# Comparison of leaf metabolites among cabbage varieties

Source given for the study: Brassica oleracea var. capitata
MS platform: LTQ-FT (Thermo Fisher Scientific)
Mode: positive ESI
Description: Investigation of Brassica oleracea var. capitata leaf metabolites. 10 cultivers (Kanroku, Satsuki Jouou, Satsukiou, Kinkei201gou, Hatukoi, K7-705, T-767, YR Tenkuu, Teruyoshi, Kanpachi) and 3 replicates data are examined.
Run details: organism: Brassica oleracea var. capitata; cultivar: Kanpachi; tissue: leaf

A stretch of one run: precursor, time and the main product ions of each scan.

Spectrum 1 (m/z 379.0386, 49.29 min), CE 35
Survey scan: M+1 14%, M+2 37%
[310.9570:999]
[309.9743:315]

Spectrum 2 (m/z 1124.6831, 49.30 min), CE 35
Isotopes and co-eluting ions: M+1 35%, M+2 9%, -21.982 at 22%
[1106.6444:227]
[1105.7117:158]
[1096.6469:41]
[1066.6641:999]
[1065.6873:596]
[995.6559:71]
[994.5735:47]

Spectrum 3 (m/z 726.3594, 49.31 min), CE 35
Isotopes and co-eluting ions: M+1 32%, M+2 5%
[708.2779:231]
[707.3846:999]
[673.3390:217]
[655.3616:228]
[629.4238:134]
[628.3867:290]
[627.6044:964]
[614.4828:207]
[613.4406:375]
[612.5086:271]
[596.2463:203]
[585.5488:181]
[561.5783:133]
[558.6799:142]
[474.2806:301]
[395.0179:143]
[393.2454:136]
[331.3047:138]

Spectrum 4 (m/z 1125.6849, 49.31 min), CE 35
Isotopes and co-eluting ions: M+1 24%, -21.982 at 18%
[1107.7063:230]
[1106.6150:259]
[1096.6300:43]
[1067.6667:889]
[1066.7129:999]
[1066.0522:163]
[996.6339:61]
[995.6705:65]

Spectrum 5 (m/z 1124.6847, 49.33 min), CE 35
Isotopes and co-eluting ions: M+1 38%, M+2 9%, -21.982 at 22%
[1106.6312:236]
[1105.6458:106]
[1066.6440:999]
[1065.6450:498]
[1038.6803:41]
[995.6647:58]
[994.5753:46]

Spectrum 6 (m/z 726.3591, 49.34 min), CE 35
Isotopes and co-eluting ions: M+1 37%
[708.3468:630]
[707.1247:334]
[665.3442:69]
[652.3249:57]
[628.5183:87]
[627.4821:248]
[613.5566:693]
[612.7818:60]
[609.3408:449]
[607.9929:168]
[597.4642:69]
[596.4804:999]
[595.4315:120]
[594.1113:68]
[571.2225:59]
[470.4084:93]
[449.8956:52]
[445.1878:73]

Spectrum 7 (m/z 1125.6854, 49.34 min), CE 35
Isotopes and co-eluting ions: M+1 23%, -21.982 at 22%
[1107.6605:165]
[1106.6648:220]
[1067.6494:572]
[1066.6165:999]
[996.7386:46]
[995.6086:60]

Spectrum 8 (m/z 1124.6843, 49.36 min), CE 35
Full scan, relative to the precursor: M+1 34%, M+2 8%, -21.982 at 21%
[1106.6686:251]
[1105.6475:132]
[1066.6670:999]
[1065.7028:550]
[995.5898:68]
[994.6094:57]

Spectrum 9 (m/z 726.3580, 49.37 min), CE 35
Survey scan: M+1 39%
[710.8333:129]
[708.7879:190]
[708.1044:424]
[707.2111:444]
[697.8815:133]
[654.7070:128]
[628.4565:192]
[627.3585:331]
[622.5344:135]
[613.5375:999]
[609.4435:252]
[596.4448:245]
[591.4338:147]
[504.1001:208]
[485.4504:189]
[449.1544:132]
[447.4240:168]
[364.0196:136]

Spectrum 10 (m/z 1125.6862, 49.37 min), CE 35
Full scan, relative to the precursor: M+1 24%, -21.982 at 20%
[1107.6599:174]
[1106.6371:265]
[1067.6576:611]
[1066.6738:999]
[1065.9736:136]
[1038.7422:40]
[996.6433:41]
[995.7222:69]

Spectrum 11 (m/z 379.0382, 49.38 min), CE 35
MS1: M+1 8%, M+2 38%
[311.0150:999]
[309.9116:286]

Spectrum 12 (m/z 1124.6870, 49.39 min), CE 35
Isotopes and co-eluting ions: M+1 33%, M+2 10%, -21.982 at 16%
[1106.6282:253]
[1105.6394:161]
[1066.6365:999]
[1065.6549:754]
[995.5884:61]
[994.5881:56]
